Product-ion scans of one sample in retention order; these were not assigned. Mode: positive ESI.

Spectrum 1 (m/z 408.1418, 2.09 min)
(144.0367 9);(153.0424 9);(166.0466 14);(175.0503 9);(194.0812 9);
(195.0594 5);(195.0877 12);(204.0618 19);(210.0773 8);(217.0696 77);
(223.0658 11);(232.0717 82);(235.0801 20);(241.0768 100);(269.0548 6);
(273.0502 6);(287.0647 12);(320.1060 37)

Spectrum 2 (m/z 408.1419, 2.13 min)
(144.0372 12);(153.0422 10);(166.0451 20);(175.0500 14);(194.0797 11);
(195.0874 13);(196.0470 6);(204.0624 21);(210.0768 8);(217.0696 84);
(223.0672 10);(232.0719 86);(235.0807 24);(241.0768 100);(269.0556 9);
(273.0497 7);(287.0653 13);(320.1059 29)

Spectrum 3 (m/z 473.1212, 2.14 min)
(84.9605 33);(102.9716 11);(120.9812 5);(163.0385 5);(195.0877 10);
(251.0481 3);(279.0395 12);(283.0611 4);(287.0671 5);(297.0514 50);
(298.0526 6);(301.0710 5);(315.0617 100);(316.0632 16)

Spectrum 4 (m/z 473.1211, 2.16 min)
(84.9605 33);(102.9715 14);(163.0380 5);(195.0878 18);(279.0411 15);
(283.0653 6);(287.0685 5);(297.0511 83);(298.0538 7);(301.0706 7);
(315.0616 100);(316.0640 12);(317.0558 4)

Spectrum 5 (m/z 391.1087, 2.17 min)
(138.0663 12);(195.0877 100);(196.0909 10)

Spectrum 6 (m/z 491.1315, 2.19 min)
(135.0430 10);(163.0389 63);(164.0427 10);(195.0877 99);(196.0896 13);
(251.0224 22);(267.0148 17);(269.0329 100);(270.0339 13);(273.0303 14);
(285.0325 9);(287.0664 11);(295.0132 8);(313.0233 30);(315.0624 11);
(365.0766 9);(425.0983 8);(443.1053 9)

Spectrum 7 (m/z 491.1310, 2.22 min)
(138.0667 7);(163.0394 31);(164.0430 6);(195.0872 88);(196.0893 7);
(237.0058 6);(251.0204 15);(267.0227 16);(269.0323 100);(270.0369 16);
(273.0282 12);(285.0291 9);(313.0210 34);(314.0226 7);(315.0612 7);
(339.0609 6);(353.0742 9);(443.1094 6)

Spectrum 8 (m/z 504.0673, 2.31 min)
(153.0181 100);(154.0225 5);(171.0265 16);(297.0573 17);(298.0695 5);
(315.0719 7);(337.0545 25)

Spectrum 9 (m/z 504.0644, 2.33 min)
(153.0180 100);(154.0235 5);(171.0281 15);(244.9939 4);(297.0602 16);
(315.0757 4);(337.0528 26)

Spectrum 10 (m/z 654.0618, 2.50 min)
(259.0235 4);(277.0342 100);(278.0369 14);(303.0148 21);(304.0149 3);
(394.9918 6);(447.0575 4);(465.0666 3);(487.0474 40);(488.0525 8);
(505.0586 4)

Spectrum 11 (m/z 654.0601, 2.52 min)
(153.0184 3);(259.0228 4);(277.0341 100);(278.0367 14);(303.0135 21);
(304.0166 4);(351.0040 4);(394.9927 5);(447.0530 4);(465.0678 4);
(487.0482 43);(488.0510 5);(505.0606 3)

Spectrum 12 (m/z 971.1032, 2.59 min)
(277.0339 100);(278.0368 13);(303.0106 23);(390.0256 13);(399.0270 13);
(447.0580 10);(475.0394 9);(484.0391 47);(484.5399 19);(485.0413 9);
(493.0413 16);(502.0491 28);(502.5494 12);(503.0124 18);(521.0255 12);
(569.0513 12);(716.0681 23);(716.5717 11)

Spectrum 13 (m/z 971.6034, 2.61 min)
(277.0344 100);(278.0370 22);(303.0135 24);(390.0255 11);(399.0276 14);
(447.0545 11);(465.0635 9);(475.0350 10);(477.0336 9);(484.0400 43);
(484.5412 15);(493.0460 20);(493.5505 10);(502.0491 17);(503.0122 14);
(521.0231 13);(716.0707 17);(716.5671 8)

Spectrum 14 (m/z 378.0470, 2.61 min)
(153.0186 17);(155.0028 9);(164.9875 12);(173.0115 16);(182.9956 11);
(201.0067 24);(207.0055 10);(219.0190 14);(231.0290 21);(259.0247 27);
(260.0254 9);(263.0071 28);(275.0160 22);(277.0337 94);(278.0367 15);
(285.0040 10);(303.0135 100);(304.0161 14)

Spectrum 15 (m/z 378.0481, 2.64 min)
(153.0215 22);(155.0016 17);(173.0124 20);(182.9967 17);(201.0088 23);
(207.0042 12);(219.0190 21);(231.0284 10);(244.9982 15);(259.0253 37);
(263.0078 50);(275.0213 16);(277.0338 100);(278.0387 18);(303.0131 92);
(304.0114 13);(351.0037 21);(369.0136 9)

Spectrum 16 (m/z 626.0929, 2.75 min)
(541.0114 11);(559.0208 4);(622.0279 9);(623.0323 100);(624.0323 22)

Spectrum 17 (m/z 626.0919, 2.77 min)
(540.0030 3);(541.0106 10);(559.0198 3);(622.0285 13);(623.0320 100);
(624.0371 21)

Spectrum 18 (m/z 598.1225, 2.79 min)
(127.0379 20);(139.0425 22);(151.0407 17);(153.0216 22);(163.0395 17);
(247.0617 34);(257.0441 47);(258.0483 19);(271.0591 21);(275.0547 23);
(287.0542 27);(311.0510 42);(313.0693 31);(375.0404 24);(409.0985 21);
(431.0752 38);(449.0833 100);(450.0877 21)

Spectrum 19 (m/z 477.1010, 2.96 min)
(139.0412 7);(152.0364 5);(153.0175 52);(154.0125 6);(162.0290 6);
(477.1040 100)

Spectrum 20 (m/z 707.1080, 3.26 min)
(139.0391 100);(140.0429 7);(151.0408 7);(163.0386 14);(205.0482 9);
(289.0704 70);(290.0708 9);(327.0169 7);(345.0314 14);(363.0380 25);
(364.0465 6);(381.0481 8);(389.0204 8);(497.0435 9);(515.0496 24);
(516.0544 7);(533.0577 6);(685.0724 16)

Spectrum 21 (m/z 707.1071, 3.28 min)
(139.0385 100);(151.0386 11);(153.0183 12);(163.0374 12);(205.0489 15);
(289.0697 76);(290.0740 12);(345.0275 17);(363.0407 28);(365.0138 6);
(377.0171 6);(381.0502 8);(407.0269 7);(497.0370 8);(515.0480 16);
(516.0571 8);(533.0574 9);(685.0725 17)

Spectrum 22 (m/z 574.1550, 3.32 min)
(139.0388 65);(140.0419 6);(153.0172 12);(165.0545 100);(166.0576 11);
(177.0540 17);(205.0482 4);(315.0862 13);(317.0991 7);(333.0964 23);
(334.0994 6);(485.1086 7)

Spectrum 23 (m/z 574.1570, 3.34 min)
(123.0466 3);(139.0392 64);(153.0179 22);(163.0376 7);(165.0552 100);
(166.0567 8);(177.0552 13);(189.0551 3);(205.0509 5);(289.0705 5);
(299.0915 5);(315.0866 11);(316.0902 5);(317.1020 21);(333.0952 23);
(334.1003 5);(469.1126 4);(485.1084 8)

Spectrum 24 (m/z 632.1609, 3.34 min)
(123.0461 5);(139.0390 69);(140.0402 4);(153.0229 15);(163.0411 7);
(165.0544 100);(166.0579 13);(177.0565 19);(181.0491 9);(205.0447 6);
(294.1317 5);(315.0880 23);(333.0951 18);(334.0979 5);(459.0518 9);
(485.1041 12);(629.0970 4);(630.1095 3)

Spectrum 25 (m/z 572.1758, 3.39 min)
(123.0448 80);(139.0403 14);(147.0440 6);(149.0602 49);(153.0181 31);
(163.0379 9);(165.0542 100);(166.0579 8);(177.0542 37);(181.0500 27);
(285.0731 5);(299.0916 13);(300.0934 6);(303.0866 14);(317.1010 90);
(318.1017 16);(469.1122 16);(470.1181 9)

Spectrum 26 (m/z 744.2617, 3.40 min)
(139.0388 4);(177.0549 8);(205.0492 22);(206.0526 4);(238.1067 4);
(250.0598 3);(250.1072 100);(251.1109 14);(262.1070 54);(263.1104 8);
(287.0564 6);(289.0706 4);(327.0865 3);(355.0819 4);(400.1387 19);
(401.1423 5);(570.1595 20);(571.1666 7)

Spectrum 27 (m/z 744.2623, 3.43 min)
(153.0209 3);(177.0551 7);(205.0497 19);(206.0553 3);(217.0501 6);
(238.1069 3);(250.1073 100);(251.1111 14);(262.1074 56);(263.1091 10);
(287.0551 3);(289.0716 4);(327.0837 3);(400.1404 23);(401.1432 4);
(570.1609 19);(571.1600 6)

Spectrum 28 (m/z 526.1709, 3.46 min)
(123.0440 3);(139.0377 9);(150.0914 3);(153.0192 11);(163.0392 8);
(179.0330 4);(191.0338 100);(192.0382 9);(203.0343 29);(204.1031 3);
(220.0625 3);(222.1131 7);(297.0753 4);(323.0570 12);(341.0663 13)

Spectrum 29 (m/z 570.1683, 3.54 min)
(123.0447 80);(139.0410 10);(149.0599 37);(153.0197 33);(163.0405 6);
(165.0553 100);(166.0586 12);(177.0548 51);(178.0580 8);(205.0485 19);
(250.1081 29);(262.1049 11);(299.0914 17);(317.1017 42);(318.1044 9);
(400.1390 7);(469.1134 20);(570.1697 35)

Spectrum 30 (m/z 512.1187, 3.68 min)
(123.0436 37);(147.0423 12);(151.0410 10);(153.0197 49);(154.0229 7);
(163.0401 7);(191.0332 37);(202.9917 7);(203.0340 100);(204.0395 11);
(205.0478 7);(208.9750 6);(220.0602 14);(263.0126 6);(287.0572 6);
(325.0732 16);(326.0695 6);(343.0862 9)

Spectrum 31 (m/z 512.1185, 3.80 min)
(123.0440 3);(153.0182 12);(191.0338 100);(192.0368 9);(203.0339 19);
(204.0375 4);(325.0691 3)

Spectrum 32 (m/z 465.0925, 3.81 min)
(123.0431 3);(127.0409 4);(153.0182 22);(303.0498 100);(304.0545 22)

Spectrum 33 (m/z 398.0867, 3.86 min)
(97.0287 4);(153.0198 4);(161.0133 4);(192.0486 3);(201.0086 10);
(203.0223 5);(219.0167 8);(237.0284 21);(255.0372 4);(287.0544 100);
(288.0591 18);(361.0240 14);(362.0307 4);(379.0322 18);(380.0423 3)

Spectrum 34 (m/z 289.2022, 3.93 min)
(103.0530 9);(131.0493 100);(132.0538 12);(139.0399 23);(153.0189 7);
(202.1231 26);(203.1266 7);(241.0485 4);(244.1471 4);(287.0553 41);
(289.2008 10)

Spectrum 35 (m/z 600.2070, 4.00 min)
(123.0443 71);(124.0466 9);(149.0598 44);(150.0612 6);(153.0181 86);
(163.0399 8);(165.0551 100);(166.0557 9);(177.0551 37);(287.0557 50);
(288.0642 12);(297.0610 7);(299.0935 16);(317.1019 49);(318.1006 8);
(469.1124 13);(597.2319 46);(598.2325 19)

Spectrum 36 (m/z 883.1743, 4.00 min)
(123.0438 7);(139.0380 13);(153.0187 100);(154.0214 6);(247.0591 7);
(259.0596 9);(271.0596 40);(272.0660 10);(283.0607 11);(287.0541 22);
(331.0459 7);(393.0960 22);(394.0962 7);(397.0927 7);(407.0757 10);
(409.0909 28);(410.0934 7);(425.0860 11)

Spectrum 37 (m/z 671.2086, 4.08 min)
(139.0393 11);(151.0395 19);(153.0190 4);(163.0395 3);(193.0855 7);
(219.1017 100);(220.1052 14);(369.1344 4)

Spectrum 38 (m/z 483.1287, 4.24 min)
(117.0357 4);(139.0384 100);(140.0430 8);(145.0276 11);(147.0431 12);
(151.0395 6);(153.0208 22);(163.0374 20);(165.0553 5);(177.0535 18);
(178.0591 5);(192.0680 6);(289.0706 19);(290.0776 7);(312.0850 8);
(344.0745 7)

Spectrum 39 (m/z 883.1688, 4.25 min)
(139.0376 18);(153.0182 100);(154.0215 8);(163.0399 8);(231.0658 16);
(255.0653 29);(256.0720 7);(267.0642 8);(271.0598 14);(273.0741 10);
(279.0632 9);(287.0553 11);(331.0440 18);(393.0929 7);(405.1000 10);
(409.0942 9);(417.1039 7);(425.0898 11)

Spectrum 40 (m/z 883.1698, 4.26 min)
(123.0451 8);(139.0387 16);(153.0183 100);(231.0658 28);(247.0604 11);
(255.0668 27);(271.0607 27);(272.0635 7);(273.0742 10);(279.0658 9);
(283.0564 8);(287.0547 10);(289.0680 7);(331.0461 24);(393.0951 13);
(405.0968 8);(409.0943 10);(425.0862 7)

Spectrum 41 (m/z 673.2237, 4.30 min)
(123.0450 5);(139.0390 98);(140.0428 9);(151.0392 18);(153.0181 9);
(163.0390 30);(165.0550 13);(193.0849 11);(221.1174 100);(222.1199 15);
(233.1176 20);(234.1202 5);(301.0724 14);(319.0819 14);(371.1492 15);
(372.1534 4);(389.1583 7);(541.1707 7)

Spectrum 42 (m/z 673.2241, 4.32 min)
(123.0456 4);(139.0392 95);(140.0431 9);(151.0387 17);(153.0184 12);
(163.0391 29);(165.0559 13);(181.0489 3);(193.0853 4);(221.1171 100);
(222.1208 15);(233.1168 22);(301.0705 17);(319.0815 13);(320.0865 4);
(371.1479 13);(389.1599 5);(541.1735 9)

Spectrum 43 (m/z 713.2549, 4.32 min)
(123.0463 5);(139.0381 7);(147.0446 5);(151.0379 9);(153.0184 18);
(158.0817 5);(163.0386 6);(175.1087 19);(193.0871 4);(194.0934 4);
(219.1017 100);(220.1046 19);(273.0759 6)

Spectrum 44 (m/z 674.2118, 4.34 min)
(123.0446 4);(139.0392 96);(140.0431 7);(151.0393 19);(153.0176 12);
(163.0387 21);(165.0550 16);(181.0509 4);(221.1175 100);(222.1198 14);
(233.1169 19);(234.1197 4);(301.0708 13);(319.0828 12);(371.1491 12);
(389.1570 6);(541.1684 8);(542.1747 4)

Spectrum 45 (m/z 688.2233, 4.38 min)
(123.0442 6);(139.0386 100);(140.0429 9);(151.0382 22);(153.0169 8);
(163.0390 36);(165.0560 13);(221.1170 100);(222.1177 15);(233.1166 21);
(234.1191 5);(285.0772 4);(301.0719 21);(319.0797 12);(371.1502 12);
(372.1511 5);(389.1575 4);(541.1703 11)

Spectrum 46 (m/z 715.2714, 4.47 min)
(139.0390 82);(140.0405 7);(151.0402 12);(153.0173 6);(158.0823 12);
(163.0387 24);(165.0563 10);(175.1073 30);(221.1175 100);(222.1210 13);
(233.1169 27);(234.1209 5);(299.0896 4);(301.0681 11);(319.0806 12);
(371.1481 14);(389.1554 5);(541.1700 8)

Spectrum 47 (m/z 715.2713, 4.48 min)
(123.0428 7);(139.0391 100);(140.0417 8);(151.0402 18);(153.0181 12);
(158.0800 7);(163.0387 39);(165.0530 16);(175.1069 31);(221.1168 97);
(222.1200 17);(233.1165 29);(280.0965 9);(301.0702 12);(319.0801 11);
(371.1452 9);(389.1656 7);(541.1708 11)

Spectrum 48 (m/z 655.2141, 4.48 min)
(123.0449 10);(139.0393 20);(151.0386 26);(153.0181 6);(163.0403 6);
(195.0909 3);(207.0988 3);(219.1016 100);(220.1049 16);(221.1178 14);
(231.1005 5);(233.1159 3)

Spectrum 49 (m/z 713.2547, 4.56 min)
(139.0398 14);(151.0365 14);(153.0194 10);(158.0824 5);(163.0400 4);
(175.1079 23);(181.0507 3);(193.0862 5);(195.0869 4);(219.1019 100);
(220.1058 18);(231.0994 4);(391.0789 3);(541.1116 5)

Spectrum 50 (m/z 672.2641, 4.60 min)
(123.0431 6);(139.0388 92);(140.0421 7);(151.0384 16);(153.0180 11);
(163.0376 22);(164.0432 5);(165.0545 9);(193.0860 20);(221.1173 100);
(222.1175 14);(233.1170 12);(234.1203 6);(301.0702 13);(319.0835 12);
(349.1627 5);(371.1483 9);(389.1559 5)

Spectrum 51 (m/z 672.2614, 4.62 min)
(139.0393 100);(151.0397 11);(153.0185 23);(163.0395 36);(181.0485 9);
(193.0860 24);(221.1178 61);(233.1156 12);(261.1494 16);(301.0707 73);
(302.0729 14);(307.1515 9);(319.0792 12);(333.1736 12);(351.1835 18);
(457.1862 36);(458.1894 10);(465.1900 11)

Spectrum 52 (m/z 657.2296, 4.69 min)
(123.0443 100);(139.0388 10);(149.0580 7);(151.0389 15);(153.0179 13);
(163.0385 45);(164.0409 4);(195.0891 7);(205.1229 14);(206.1267 5);
(221.1181 78);(222.1223 7);(233.1175 23);(234.1164 4);(303.0861 20);
(355.1499 5);(373.1595 8);(525.1695 4)

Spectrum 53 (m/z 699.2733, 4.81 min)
(123.0441 100);(124.0449 5);(151.0394 17);(153.0183 12);(158.0803 14);
(163.0387 34);(164.0456 5);(175.1075 39);(205.1225 27);(221.1169 67);
(222.1193 6);(233.1173 26);(234.1178 7);(285.0747 14);(303.0881 16);
(355.1542 7);(373.1630 7);(525.1772 14)

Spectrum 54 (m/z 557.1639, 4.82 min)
(139.0382 100);(140.0414 8);(151.0417 6);(153.0180 15);(163.0368 9);
(177.0519 6);(181.0538 4);(189.0556 45);(193.0858 19);(194.0943 4);
(205.0841 14);(219.1025 10);(231.1035 21);(237.1129 7);(249.1137 6);
(301.0733 8);(343.1217 9);(387.1442 7)

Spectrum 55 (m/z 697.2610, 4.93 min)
(123.0433 12);(139.0384 4);(151.0399 13);(153.0198 4);(158.0822 5);
(163.0384 3);(175.1078 20);(176.1119 5);(219.1018 100);(220.1077 14);
(353.1381 4)

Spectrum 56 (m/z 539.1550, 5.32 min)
(139.0392 100);(140.0429 8);(149.0632 4);(151.0397 10);(153.0196 10);
(163.0393 24);(189.0549 3);(201.0903 4);(219.1024 25);(220.1090 4);
(231.0994 19);(243.0977 4);(369.1335 10);(370.1383 3);(387.1346 4)

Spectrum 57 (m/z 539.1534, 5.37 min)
(139.0389 100);(147.0420 7);(151.0379 12);(153.0209 11);(163.0397 11);
(181.0501 5);(219.1015 12);(229.0851 4);(231.1022 18);(319.0824 5);
(369.1451 8)

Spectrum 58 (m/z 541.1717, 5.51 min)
(139.0391 100);(140.0437 7);(151.0394 9);(153.0181 6);(163.0392 17);
(207.1032 4);(219.1002 26);(229.0865 6);(231.1013 20);(369.1334 9);
(387.1518 3)

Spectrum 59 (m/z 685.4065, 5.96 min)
(103.0554 11);(131.0493 100);(135.1162 11);(149.1320 7);(189.1670 7);
(191.1790 9);(197.1310 8);(227.1476 7);(245.1523 7);(249.1603 9);
(387.3050 19);(399.3008 9);(405.3155 24);(417.3101 13);(435.3247 17);
(625.1564 8);(659.1292 12);(660.1392 10)

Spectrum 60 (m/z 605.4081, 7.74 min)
(125.0986 17);(153.0979 14);(171.1030 12);(189.1127 18);(227.1255 27);
(317.1842 15);(317.2435 35);(317.2769 22);(425.3313 11);(443.3431 11);
(507.3720 100);(508.3698 27)

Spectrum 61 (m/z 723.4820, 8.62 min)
(109.1022 10);(149.1319 10);(155.0109 14);(229.1445 8);(239.2371 13);
(277.2146 15);(283.0186 10);(313.2752 13);(393.2335 11);(467.3723 88);
(468.3746 34);(507.4036 100);(508.4072 35);(589.4847 49);(590.4828 19);
(607.4941 27);(608.4971 11);(609.4414 11)

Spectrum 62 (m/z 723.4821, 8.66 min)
(109.0984 9);(155.0104 7);(229.1446 10);(239.2382 10);(277.2162 15);
(313.2765 18);(351.2599 5);(467.3728 100);(468.3770 29);(469.3854 8);
(507.4052 34);(508.4050 10);(589.4794 26);(590.4921 11);(607.4907 20);
(608.4998 11);(609.4499 8);(610.4510 5)

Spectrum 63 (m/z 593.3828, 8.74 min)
(477.3957 4);(493.3913 4);(531.2392 9);(532.2446 7);(591.2596 100)

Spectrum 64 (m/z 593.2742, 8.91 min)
(155.0114 4);(313.2741 5);(339.2836 6);(497.4267 6);(531.2369 7);
(532.2399 7);(533.1972 5);(533.2580 22);(534.2537 7);(591.2637 82);
(593.2746 100)

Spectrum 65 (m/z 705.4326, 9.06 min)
(111.0443 4);(137.0599 37);(137.1322 4);(184.0722 12);(193.1232 4);
(231.1743 8);(249.1831 22);(277.1799 90);(278.1816 18);(291.1995 4);
(295.1909 7);(313.2748 6);(351.2138 12);(586.4468 7);(589.4449 100);
(590.4476 31);(591.4495 4);(607.4531 6)

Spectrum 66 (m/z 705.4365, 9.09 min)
(137.0594 47);(138.0645 9);(184.0762 18);(231.1765 13);(249.1860 27);
(250.1893 9);(273.1856 7);(277.1786 97);(278.1837 25);(295.1879 6);
(313.2781 6);(351.2128 10);(586.4550 9);(589.3834 6);(589.4473 100);
(590.4493 39);(591.4533 9);(607.4566 7)

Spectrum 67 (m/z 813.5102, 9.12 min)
(146.9807 4);(184.0736 87);(185.0758 4);(313.2752 6);(519.2880 5);
(535.2876 6);(591.4999 6);(627.5367 4);(628.5331 3);(752.5259 3);
(810.5990 3);(811.6027 5);(813.5120 100)

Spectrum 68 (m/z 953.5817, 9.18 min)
(259.2059 2);(313.2757 3);(314.2751 1);(334.2479 1);(337.2739 1);
(589.4854 2);(590.4984 1);(591.5038 1);(697.3422 2);(791.5099 1);
(953.5812 100)

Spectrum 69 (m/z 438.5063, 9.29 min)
(184.0752 3);(438.5038 100)

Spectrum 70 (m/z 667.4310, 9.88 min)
(273.1235 6);(283.1075 7);(295.1068 4);(301.0825 5);(311.1035 18);
(312.1091 5);(313.1153 8);(329.1136 99);(330.1142 25);(339.0983 10);
(357.1080 100);(358.1133 26);(371.1249 8);(389.1339 71);(390.1400 18);
(391.1360 4);(571.4791 8);(665.4993 9)

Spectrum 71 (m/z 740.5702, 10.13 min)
(133.1003 7);(184.0731 11);(260.2374 34);(261.2360 8);(262.2547 29);
(263.2529 10);(306.2795 14);(308.2925 7);(333.1377 7);(542.4971 11);
(560.5008 10);(571.4739 24);(572.4755 9);(597.4875 100);(598.4927 43);
(599.4919 14);(601.5168 11);(603.5357 11)

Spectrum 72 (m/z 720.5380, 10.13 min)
(184.0734 8);(537.5057 6);(576.5033 9);(577.5157 18);(578.5131 6);
(599.5057 9);(605.4902 5);(621.4711 5);(627.4604 11);(717.4798 6);
(717.5821 5);(718.5510 7);(720.5413 100)

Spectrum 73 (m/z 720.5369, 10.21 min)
(125.0964 4);(184.0733 3);(269.1388 4);(287.1502 3);(576.5085 4);
(577.5190 8);(578.5201 5);(599.5075 6);(619.4781 3);(621.4926 4);
(627.4598 3);(720.5378 100)

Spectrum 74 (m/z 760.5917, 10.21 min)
(184.0731 100);(185.0768 10);(262.2556 6);(280.2632 12);(298.2756 4);
(562.5204 7);(580.5310 27);(581.5323 10);(582.5327 4);(598.5427 11);
(599.5471 8);(757.5533 5);(760.5895 4)

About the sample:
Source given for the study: food metagenome
MS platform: maXis
Study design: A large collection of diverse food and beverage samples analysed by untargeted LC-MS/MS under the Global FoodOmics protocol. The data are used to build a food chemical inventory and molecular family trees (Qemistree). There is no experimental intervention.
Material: Silver Needles
Method: dilution 5x
Data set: GFOP - subsets - Qemistree
